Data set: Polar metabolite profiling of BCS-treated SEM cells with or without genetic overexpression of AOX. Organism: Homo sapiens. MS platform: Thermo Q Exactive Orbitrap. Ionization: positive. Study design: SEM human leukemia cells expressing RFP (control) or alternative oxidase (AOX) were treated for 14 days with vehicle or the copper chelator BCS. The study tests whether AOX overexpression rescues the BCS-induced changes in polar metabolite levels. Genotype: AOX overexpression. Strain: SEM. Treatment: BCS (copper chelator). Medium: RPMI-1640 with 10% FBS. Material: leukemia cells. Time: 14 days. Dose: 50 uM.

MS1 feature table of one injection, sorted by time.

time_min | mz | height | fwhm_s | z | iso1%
11.64 | 484.275 | 1.1e5 | 14 | 1 | 20
11.64 | 243.964 | 7.5e4 | 12 | - | -
11.64 | 705.789 | 5.9e4 | 15 | - | -
11.64 | 129.138 | 5.7e4 | 37 | - | -
11.64 | 89.107 | 4.7e4 | 41 | - | -
11.64 | 142.948 | 3.9e4 | 40 | - | -
11.67 | 618.067 | 1.4e5 | 67 | - | -
11.67 | 617.817 | 1.2e5 | 60 | 2 | 64
11.67 | 648.130 | 7.6e4 | 11 | - | -
11.67 | 988.106 | 5.1e4 | 26 | - | -
11.69 | 203.150 | 4.2e5 | 17 | 1 | 10
11.69 | 645.126 | 2.1e5 | 14 | 1 | 30
11.72 | 340.078 | 8.0e4 | 9 | - | -
11.72 | 618.443 | 5.2e4 | 58 | - | -
11.74 | 706.362 | 1.1e5 | 64 | - | -
11.74 | 364.097 | 1.1e5 | 11 | - | -
11.74 | 211.018 | 9.6e4 | 14 | - | -
11.74 | 255.008 | 8.9e4 | 18 | - | -
11.74 | 740.005 | 5.1e4 | 14 | - | -
11.74 | 344.107 | 5.1e4 | 9 | - | -
11.74 | 149.063 | 4.5e4 | 12 | - | -
11.74 | 233.026 | 3.9e4 | 8 | - | -
11.77 | 174.997 | 1.4e5 | 15 | - | -
11.77 | 184.108 | 1.2e5 | 61 | - | -
11.77 | 193.008 | 6.2e4 | 17 | - | -
11.77 | 487.027 | 4.7e4 | 8 | - | -
11.77 | 369.051 | 4.6e4 | 12 | - | -
11.79 | 347.070 | 2.5e5 | 11 | - | -
11.79 | 238.037 | 9.4e4 | 9 | - | -
11.79 | 249.107 | 8.9e4 | 14 | - | -
11.79 | 257.076 | 3.9e4 | 9 | - | -
11.82 | 618.192 | 1.1e5 | 34 | - | -
11.82 | 366.064 | 6.8e4 | 14 | - | -
11.82 | 181.089 | 5.8e4 | 48 | - | -
11.82 | 247.055 | 4.0e4 | 9 | - | -
11.84 | 164.066 | 2.0e5 | 402 | - | -
11.84 | 195.025 | 1.8e5 | 11 | - | -
11.84 | 157.133 | 4.1e4 | 209 | - | -
11.87 | 123.040 | 2.7e5 | 86 | 1 | 11
11.87 | 236.051 | 5.2e4 | 12 | - | -
11.87 | 823.923 | 4.6e4 | 32 | - | -
11.87 | 186.196 | 4.4e4 | 427 | - | -
11.90 | 164.103 | 1.7e5 | 20 | - | -
11.90 | 616.157 | 9.8e4 | 17 | - | -
11.90 | 134.966 | 5.0e4 | 14 | - | -
11.92 | 613.153 | 3.3e5 | 15 | 1 | 25
11.92 | 590.087 | 1.1e5 | 11 | - | -
11.92 | 410.071 | 1.0e5 | 18 | - | -
11.92 | 635.137 | 5.2e4 | 12 | - | -
11.92 | 205.154 | 4.8e4 | 9 | - | -
11.95 | 428.081 | 2.1e5 | 15 | 1 | 17
11.95 | 248.076 | 1.5e5 | 11 | - | -
11.95 | 277.102 | 1.3e5 | 12 | - | -
11.95 | 619.160 | 1.2e5 | 11 | - | -
11.95 | 433.037 | 5.5e4 | 12 | - | -
11.95 | 259.092 | 4.2e4 | 15 | - | -
11.97 | 322.075 | 2.7e5 | 12 | 1 | 10
11.97 | 454.095 | 1.7e5 | 11 | 1 | 17
11.97 | 746.093 | 8.7e4 | 14 | 1 | 29
11.97 | 427.085 | 6.1e4 | 14 | - | -
12.00 | 278.086 | 8.4e4 | 18 | - | -
12.00 | 164.920 | 5.2e4 | 12 | - | -
12.02 | 263.086 | 2.8e5 | 14 | - | -
12.02 | 142.938 | 1.6e5 | 12 | - | -
12.05 | 249.071 | 1.8e5 | 12 | - | -
12.05 | 175.180 | 1.0e5 | 49 | - | -
12.05 | 262.887 | 6.0e4 | 9 | - | -
12.07 | 245.076 | 1.1e5 | 12 | - | -
12.07 | 215.080 | 6.9e4 | 11 | - | -
12.07 | 621.933 | 6.2e4 | 8 | - | -
12.10 | 528.939 | 8.1e4 | 17 | - | -
12.10 | 569.950 | 4.4e4 | 15 | - | -
12.13 | 547.971 | 4.1e5 | 17 | 1 | 26
12.13 | 384.075 | 3.4e5 | 14 | 1 | 17
12.13 | 506.957 | 2.2e5 | 17 | 1 | 11
12.13 | 364.097 | 1.9e5 | 11 | - | -
12.13 | 523.970 | 1.9e5 | 17 | 1 | 22
12.13 | 528.925 | 8.2e4 | 18 | 1 | 37
12.13 | 524.954 | 7.3e4 | 15 | - | -
12.13 | 412.106 | 6.4e4 | 12 | - | -
12.13 | 990.908 | 6.0e4 | 11 | - | -
12.13 | 340.061 | 5.4e4 | 14 | - | -
12.13 | 97.026 | 5.1e4 | 17 | - | -
12.13 | 568.091 | 4.3e4 | 34 | - | -
12.13 | 522.930 | 4.2e4 | 14 | - | -
12.15 | 444.029 | 2.7e5 | 20 | 1 | 11
12.15 | 389.030 | 2.4e5 | 15 | 1 | 13
12.15 | 710.500 | 9.7e4 | 41 | - | -
12.15 | 97.028 | 6.1e4 | 17 | - | -
12.15 | 561.965 | 4.1e4 | 15 | - | -
12.15 | 261.992 | 3.8e4 | 8 | - | -
12.18 | 405.005 | 7.4e4 | 15 | - | -
12.18 | 563.945 | 6.9e4 | 15 | - | -
12.18 | 466.011 | 4.2e4 | 23 | - | -
12.20 | 709.784 | 2.4e5 | 38 | - | -
12.20 | 417.968 | 1.9e5 | 17 | - | -
12.20 | 310.007 | 1.3e5 | 14 | - | -
12.20 | 370.095 | 1.3e5 | 9 | 1 | 23
12.20 | 416.984 | 8.8e4 | 32 | - | -
12.20 | 314.963 | 5.2e4 | 11 | - | -
